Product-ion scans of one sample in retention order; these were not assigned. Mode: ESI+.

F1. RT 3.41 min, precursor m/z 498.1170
```
318.0284 : 100%
317.0252 : 95%
300.0170 : 23%
299.0157 : 22%
92.0304 : 13%
235.8417 : 6%
386.0853 : 6%
92.9315 : 6%
78.0278 : 5%
72.9563 : 5%
57.9941 : 5%
```

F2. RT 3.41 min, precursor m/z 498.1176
```
318.0283 : 100%
317.0254 : 74%
300.0168 : 18%
299.0149 : 13%
107.1431 : 5%
300.8022 : 5%
226.0447 : 4%
393.9756 : 4%
359.4297 : 4%
136.9890 : 4%
450.7954 : 4%
299.9838 : 4%
85.0130 : 4%
73.9243 : 4%
```

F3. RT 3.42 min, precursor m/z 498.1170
```
318.0280 : 100%
317.0251 : 88%
299.0140 : 21%
300.0174 : 20%
92.0295 : 8%
152.8306 : 5%
173.8422 : 4%
221.9776 : 4%
150.0260 : 4%
```

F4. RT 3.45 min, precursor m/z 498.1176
```
318.0281 : 100%
317.0256 : 65%
300.0174 : 19%
299.0139 : 19%
489.7324 : 4%
489.8696 : 3%
```

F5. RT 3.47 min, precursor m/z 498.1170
```
318.0280 : 100%
317.0255 : 72%
300.0177 : 16%
299.0138 : 13%
92.0378 : 7%
466.1592 : 5%
143.8126 : 4%
75.0880 : 4%
151.1812 : 4%
57.8946 : 3%
```

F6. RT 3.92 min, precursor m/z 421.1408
```
84.9602 : 100%
271.0601 : 77%
253.0494 : 18%
243.0651 : 14%
289.0702 : 13%
102.9707 : 13%
225.0553 : 6%
261.0755 : 4%
```

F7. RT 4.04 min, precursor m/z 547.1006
```
321.0212 : 100%
272.0092 : 37%
319.0260 : 24%
303.0123 : 18%
92.0374 : 11%
270.0165 : 7%
387.1605 : 7%
531.2153 : 6%
500.0881 : 5%
```

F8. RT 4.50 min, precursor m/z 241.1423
```
181.0972 : 100%
223.1079 : 87%
163.0867 : 14%
182.0926 : 10%
86.0970 : 7%
177.1026 : 6%
121.0763 : 4%
163.1232 : 4%
165.1301 : 3%
```

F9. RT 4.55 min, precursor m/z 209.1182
```
191.1179 : 100%
149.1074 : 51%
```

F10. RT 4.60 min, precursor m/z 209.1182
```
191.1179 : 100%
149.1074 : 48%
```

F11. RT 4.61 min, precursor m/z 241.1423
```
191.0816 : 100%
209.0923 : 62%
149.0710 : 46%
209.1184 : 30%
241.1446 : 29%
223.1079 : 21%
223.1343 : 16%
167.0815 : 15%
161.1073 : 14%
182.0449 : 14%
163.1145 : 11%
191.1067 : 8%
207.1127 : 5%
162.1107 : 5%
224.0914 : 5%
164.0342 : 5%
208.1162 : 4%
189.1019 : 4%
```

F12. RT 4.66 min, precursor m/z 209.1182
```
191.1179 : 100%
149.1074 : 52%
163.1229 : 3%
```

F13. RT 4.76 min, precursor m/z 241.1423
```
209.1186 : 100%
207.1130 : 19%
208.1165 : 12%
86.0969 : 3%
```

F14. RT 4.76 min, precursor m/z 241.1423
```
209.1186 : 100%
207.1131 : 18%
208.1164 : 12%
86.0970 : 4%
```

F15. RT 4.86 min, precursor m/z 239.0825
```
207.1129 : 100%
221.1285 : 23%
161.1073 : 9%
189.1024 : 6%
```

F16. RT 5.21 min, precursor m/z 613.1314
```
353.0166 : 100%
333.0530 : 63%
335.0565 : 11%
352.0208 : 10%
351.0218 : 6%
334.0565 : 6%
315.0424 : 4%
107.0498 : 4%
```

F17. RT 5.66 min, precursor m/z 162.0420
```
108.0810 : 100%
134.0963 : 96%
134.0603 : 93%
133.0479 : 91%
120.0810 : 64%
162.0411 : 59%
106.0654 : 55%
86.0969 : 51%
84.0813 : 48%
147.1045 : 46%
118.0653 : 43%
69.0702 : 35%
72.0450 : 33%
84.0449 : 30%
100.8972 : 29%
151.0577 : 29%
107.0735 : 28%
94.0374 : 27%
```

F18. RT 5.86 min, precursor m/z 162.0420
```
134.0972 : 100%
120.0814 : 99%
134.0606 : 95%
106.0657 : 82%
162.0417 : 72%
86.0971 : 70%
69.0710 : 58%
84.0452 : 53%
84.0815 : 50%
102.0378 : 44%
118.0657 : 43%
146.9449 : 37%
72.0811 : 31%
63.9126 : 29%
50.9463 : 28%
```

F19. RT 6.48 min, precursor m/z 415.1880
```
327.1172 : 100%
367.1661 : 21%
328.1011 : 20%
136.0735 : 8%
373.1228 : 7%
335.1936 : 7%
397.1230 : 6%
339.1354 : 6%
279.1508 : 5%
333.1798 : 4%
247.1779 : 4%
309.1069 : 4%
363.1344 : 3%
```

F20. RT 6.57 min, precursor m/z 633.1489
```
216.0333 : 100%
158.9966 : 99%
258.0437 : 89%
336.0756 : 57%
98.9758 : 44%
234.0438 : 43%
246.0436 : 42%
177.0072 : 32%
116.9862 : 21%
318.0643 : 15%
198.0224 : 14%
288.0533 : 14%
228.0331 : 13%
270.0435 : 11%
354.0861 : 11%
170.9965 : 11%
264.0545 : 10%
276.0542 : 8%
```

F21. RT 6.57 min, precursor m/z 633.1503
```
216.0334 : 100%
158.9966 : 98%
258.0437 : 96%
336.0755 : 60%
98.9757 : 48%
246.0440 : 44%
234.0437 : 38%
177.0072 : 30%
116.9862 : 23%
288.0551 : 16%
318.0661 : 15%
276.0535 : 12%
198.0219 : 12%
270.0426 : 12%
354.0842 : 11%
170.9970 : 10%
228.0338 : 10%
212.9842 : 8%
```

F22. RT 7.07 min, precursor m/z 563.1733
```
301.0859 : 100%
319.0970 : 23%
283.0738 : 16%
319.0532 : 9%
337.0615 : 5%
92.0370 : 3%
```

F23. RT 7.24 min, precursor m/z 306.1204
```
242.0270 : 100%
244.0427 : 40%
243.0346 : 21%
271.0060 : 6%
211.0633 : 5%
288.0325 : 4%
227.0166 : 4%
160.0393 : 4%
199.0211 : 4%
210.0550 : 4%
189.0002 : 3%
70.0658 : 3%
```

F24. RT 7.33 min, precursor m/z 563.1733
```
301.0862 : 100%
319.0966 : 26%
84.0815 : 18%
283.0762 : 12%
70.0657 : 4%
100.0761 : 4%
486.6865 : 4%
362.1999 : 4%
98.0175 : 3%
```

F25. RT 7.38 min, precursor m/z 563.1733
```
301.0857 : 100%
319.0980 : 26%
283.0764 : 11%
192.1150 : 7%
72.8980 : 6%
57.9196 : 5%
```

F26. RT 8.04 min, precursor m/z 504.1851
```
276.0844 : 100%
251.1255 : 47%
176.0684 : 28%
258.0739 : 9%
167.0680 : 9%
99.0809 : 4%
```

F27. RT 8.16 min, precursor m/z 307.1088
```
180.0403 : 100%
261.0770 : 45%
208.0349 : 40%
164.0455 : 25%
86.0972 : 6%
279.0879 : 5%
72.0813 : 5%
84.0813 : 5%
144.0442 : 4%
136.0507 : 4%
289.1942 : 3%
```

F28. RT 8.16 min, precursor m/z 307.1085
```
180.0405 : 100%
261.0771 : 54%
208.0351 : 47%
164.0455 : 33%
279.0870 : 10%
86.0970 : 7%
72.0814 : 5%
134.0356 : 5%
146.0352 : 4%
136.0513 : 4%
70.0658 : 4%
93.0700 : 3%
97.9003 : 3%
```

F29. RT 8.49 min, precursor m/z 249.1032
```
249.1017 : 100%
247.0864 : 15%
86.0971 : 14%
132.0448 : 10%
221.1069 : 8%
93.0704 : 8%
105.0703 : 7%
84.9605 : 6%
127.0021 : 5%
76.9384 : 5%
85.0854 : 5%
```

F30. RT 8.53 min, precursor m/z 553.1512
```
345.0910 : 100%
327.0806 : 74%
405.1128 : 46%
387.1019 : 41%
363.1040 : 18%
447.1247 : 14%
423.1253 : 10%
98.9761 : 8%
116.9865 : 7%
158.9983 : 6%
80.0900 : 4%
259.1242 : 4%
163.1065 : 4%
57.0650 : 4%
```

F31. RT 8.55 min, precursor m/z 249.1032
```
249.1036 : 100%
124.0997 : 96%
86.0972 : 86%
69.0705 : 53%
84.0812 : 36%
130.0654 : 33%
70.0658 : 31%
91.0548 : 27%
```

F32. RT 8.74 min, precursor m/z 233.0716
```
177.0547 : 100%
145.0287 : 38%
86.0972 : 9%
201.1031 : 5%
72.0816 : 4%
204.0893 : 4%
69.0704 : 4%
117.0339 : 3%
146.0609 : 3%
```

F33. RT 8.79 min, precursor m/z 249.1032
```
221.1076 : 100%
249.1025 : 42%
231.0919 : 18%
120.0447 : 9%
132.0445 : 6%
130.0657 : 5%
204.0814 : 4%
```

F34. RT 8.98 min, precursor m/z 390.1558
```
70.0660 : 100%
86.0973 : 96%
264.1198 : 76%
92.0370 : 68%
221.2009 : 57%
100.0761 : 55%
206.1151 : 47%
152.0714 : 36%
164.0677 : 36%
97.9938 : 32%
```

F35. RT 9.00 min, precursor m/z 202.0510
```
188.0344 : 100%
202.0502 : 19%
156.0808 : 7%
114.0341 : 7%
86.0973 : 4%
```

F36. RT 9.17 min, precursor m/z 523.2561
```
239.0956 : 100%
221.0856 : 28%
257.1066 : 15%
281.1062 : 12%
403.2177 : 11%
92.0304 : 7%
361.1399 : 6%
299.1170 : 5%
84.0819 : 4%
```

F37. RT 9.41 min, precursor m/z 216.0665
```
211.0279 : 100%
199.2252 : 42%
193.0171 : 30%
56.9656 : 25%
186.1617 : 12%
58.0660 : 10%
184.0044 : 7%
165.9940 : 6%
175.0067 : 5%
59.0692 : 4%
86.0969 : 4%
198.0923 : 4%
98.9845 : 4%
170.0795 : 3%
```

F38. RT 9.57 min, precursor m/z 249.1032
```
86.0971 : 100%
221.0789 : 83%
133.1012 : 74%
69.0706 : 50%
93.0707 : 49%
84.0811 : 38%
99.0920 : 37%
139.0967 : 37%
95.0865 : 34%
55.0548 : 34%
132.0445 : 33%
72.0816 : 33%
```

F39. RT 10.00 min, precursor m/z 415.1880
```
141.0523 : 100%
144.0444 : 47%
142.0555 : 35%
145.0481 : 33%
297.0923 : 20%
254.1086 : 11%
163.0589 : 10%
296.0895 : 10%
162.0553 : 10%
253.1054 : 8%
315.1035 : 7%
135.0418 : 6%
379.2468 : 5%
92.0370 : 5%
86.0968 : 4%
136.0452 : 4%
185.0396 : 4%
118.0655 : 3%
```

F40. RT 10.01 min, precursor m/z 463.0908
```
184.0733 : 100%
86.0971 : 15%
144.0443 : 10%
169.9401 : 5%
441.0695 : 4%
158.7996 : 4%
163.1619 : 4%
124.1514 : 3%
```

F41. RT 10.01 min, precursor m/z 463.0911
```
184.0733 : 100%
86.0968 : 21%
144.0442 : 10%
397.7473 : 6%
285.2860 : 6%
92.0298 : 6%
350.2651 : 5%
60.0819 : 5%
286.7062 : 5%
62.0106 : 4%
```

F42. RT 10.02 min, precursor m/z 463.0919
```
184.0733 : 100%
86.0969 : 22%
92.0379 : 10%
124.9992 : 6%
69.9975 : 6%
424.3140 : 6%
140.9151 : 5%
```

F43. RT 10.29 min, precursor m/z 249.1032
```
249.1028 : 100%
179.1545 : 27%
95.0863 : 26%
133.1018 : 23%
109.1019 : 22%
86.0973 : 22%
81.0703 : 20%
123.0926 : 20%
187.1481 : 18%
121.1018 : 17%
151.1383 : 16%
107.0858 : 15%
93.0710 : 15%
229.1248 : 14%
67.0551 : 14%
105.0708 : 14%
158.0316 : 13%
231.0913 : 13%
```

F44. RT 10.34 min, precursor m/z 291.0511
```
132.0446 : 100%
160.0758 : 63%
263.1180 : 11%
273.1023 : 9%
235.1228 : 7%
159.0678 : 6%
245.1364 : 5%
120.0445 : 4%
158.0604 : 4%
276.0906 : 3%
211.0597 : 3%
245.1072 : 3%
```

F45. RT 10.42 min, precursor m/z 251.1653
```
183.0530 : 100%
182.0496 : 91%
69.0706 : 24%
98.9846 : 22%
70.0739 : 17%
195.0530 : 14%
194.0497 : 9%
134.0462 : 4%
```

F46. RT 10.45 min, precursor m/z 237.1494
```
227.0815 : 100%
181.0760 : 44%
209.0711 : 12%
```

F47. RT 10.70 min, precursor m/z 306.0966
```
86.0974 : 100%
189.1391 : 78%
144.0812 : 52%
105.0706 : 43%
137.0464 : 42%
152.0576 : 42%
244.1880 : 40%
144.0437 : 39%
236.0563 : 38%
121.1020 : 35%
234.1311 : 35%
69.0707 : 35%
81.0708 : 34%
149.1340 : 32%
93.0707 : 32%
60.9969 : 28%
67.0439 : 26%
```

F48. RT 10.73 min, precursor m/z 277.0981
```
277.0972 : 100%
86.0970 : 98%
84.0815 : 92%
209.2014 : 81%
69.0707 : 79%
93.0704 : 64%
243.9592 : 57%
95.0861 : 53%
105.0700 : 53%
107.0862 : 51%
150.0560 : 50%
55.0550 : 49%
100.0767 : 48%
147.1176 : 46%
79.0550 : 46%
85.0125 : 41%
92.0303 : 41%
72.0814 : 38%
```

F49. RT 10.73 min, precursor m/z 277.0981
```
209.2020 : 100%
86.0970 : 75%
93.0702 : 48%
92.0371 : 47%
277.0994 : 46%
81.0706 : 45%
69.0705 : 36%
95.0856 : 33%
105.0704 : 32%
206.0630 : 32%
84.0814 : 30%
197.2389 : 29%
135.1166 : 28%
190.8783 : 28%
```

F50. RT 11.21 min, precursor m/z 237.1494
```
219.1496 : 100%
124.0398 : 94%
125.0429 : 80%
95.0857 : 59%
107.0858 : 58%
81.0705 : 53%
121.1015 : 51%
83.0498 : 46%
85.0651 : 44%
107.0324 : 44%
84.0533 : 38%
83.0863 : 37%
109.1017 : 37%
84.0817 : 35%
177.1645 : 35%
57.0707 : 33%
69.0706 : 31%
84.9600 : 30%
```

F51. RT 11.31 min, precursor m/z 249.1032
```
133.1017 : 100%
69.0708 : 98%
189.1642 : 92%
121.1015 : 88%
95.0863 : 88%
249.1039 : 82%
105.0704 : 81%
226.0421 : 79%
135.1177 : 75%
82.0658 : 73%
109.1017 : 72%
81.0705 : 71%
67.0549 : 65%
107.0857 : 58%
55.0551 : 56%
93.0705 : 53%
109.0649 : 48%
132.0446 : 48%
```

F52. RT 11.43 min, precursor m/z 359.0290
```
285.1596 : 100%
303.1720 : 16%
84.0813 : 6%
86.0969 : 5%
81.0702 : 4%
257.1638 : 4%
95.0859 : 4%
100.0760 : 3%
131.0598 : 3%
```

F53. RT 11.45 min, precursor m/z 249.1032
```
221.1075 : 100%
189.1640 : 6%
107.0858 : 5%
95.0860 : 4%
133.1015 : 4%
211.0284 : 4%
147.1173 : 4%
69.0706 : 4%
226.0443 : 4%
121.1009 : 4%
109.1020 : 4%
249.1023 : 3%
```

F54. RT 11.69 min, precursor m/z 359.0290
```
131.0609 : 100%
91.0579 : 60%
73.0473 : 53%
271.0528 : 41%
86.0968 : 38%
327.0418 : 37%
244.0090 : 35%
68.0921 : 35%
255.2463 : 33%
84.0814 : 32%
100.0760 : 32%
81.0709 : 29%
```

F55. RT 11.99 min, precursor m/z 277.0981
```
99.0445 : 100%
277.0971 : 98%
201.1641 : 94%
249.1045 : 61%
81.0704 : 58%
86.0968 : 53%
92.0308 : 52%
173.1168 : 37%
105.0703 : 37%
69.0704 : 36%
156.1307 : 32%
109.1010 : 32%
84.0813 : 29%
84.9604 : 29%
127.0755 : 28%
123.0804 : 27%
107.0861 : 27%
159.0086 : 26%
```

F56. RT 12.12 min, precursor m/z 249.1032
```
81.0456 : 100%
95.0864 : 79%
109.1021 : 68%
92.0311 : 64%
222.8971 : 55%
81.0706 : 47%
121.1016 : 42%
69.0706 : 38%
```

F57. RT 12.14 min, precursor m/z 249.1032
```
81.0453 : 100%
95.0861 : 64%
137.0713 : 63%
249.1044 : 57%
119.0856 : 56%
107.0860 : 55%
93.0706 : 45%
113.0601 : 40%
92.0382 : 40%
109.1016 : 39%
163.1119 : 37%
119.0495 : 35%
105.0701 : 35%
226.0437 : 35%
86.0969 : 34%
106.0478 : 32%
55.0550 : 31%
67.0549 : 30%
```

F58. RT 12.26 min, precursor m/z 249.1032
```
119.0495 : 100%
86.0972 : 97%
95.0497 : 77%
249.1027 : 74%
95.0861 : 65%
67.0550 : 57%
133.1014 : 54%
81.0706 : 54%
107.0859 : 52%
69.0708 : 48%
57.0707 : 40%
83.0500 : 37%
113.0597 : 37%
93.0701 : 35%
119.0854 : 34%
121.1013 : 31%
91.0547 : 28%
59.9133 : 28%
```

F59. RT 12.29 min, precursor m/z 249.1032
```
86.0970 : 100%
249.1001 : 87%
107.0859 : 57%
81.0705 : 51%
175.1481 : 46%
95.0861 : 41%
119.0857 : 41%
84.0815 : 40%
137.9572 : 39%
109.1018 : 39%
87.9046 : 39%
92.0370 : 38%
91.0548 : 35%
79.0553 : 33%
236.9144 : 33%
```

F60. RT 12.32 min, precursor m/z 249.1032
```
249.1021 : 100%
121.1017 : 20%
107.0860 : 18%
146.0603 : 15%
95.0862 : 12%
92.0313 : 12%
86.0972 : 12%
69.0707 : 11%
135.1176 : 11%
81.0710 : 10%
105.0705 : 9%
93.0706 : 8%
119.0855 : 8%
57.0646 : 7%
51.0243 : 7%
56.9307 : 6%
```

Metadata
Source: Caenorhabditis elegans
MS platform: Q Exactive HF
Sample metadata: material: spent medium (exo-metabolome); method: MS2 acquisition: prm; genotype: wild type (N2)
Study: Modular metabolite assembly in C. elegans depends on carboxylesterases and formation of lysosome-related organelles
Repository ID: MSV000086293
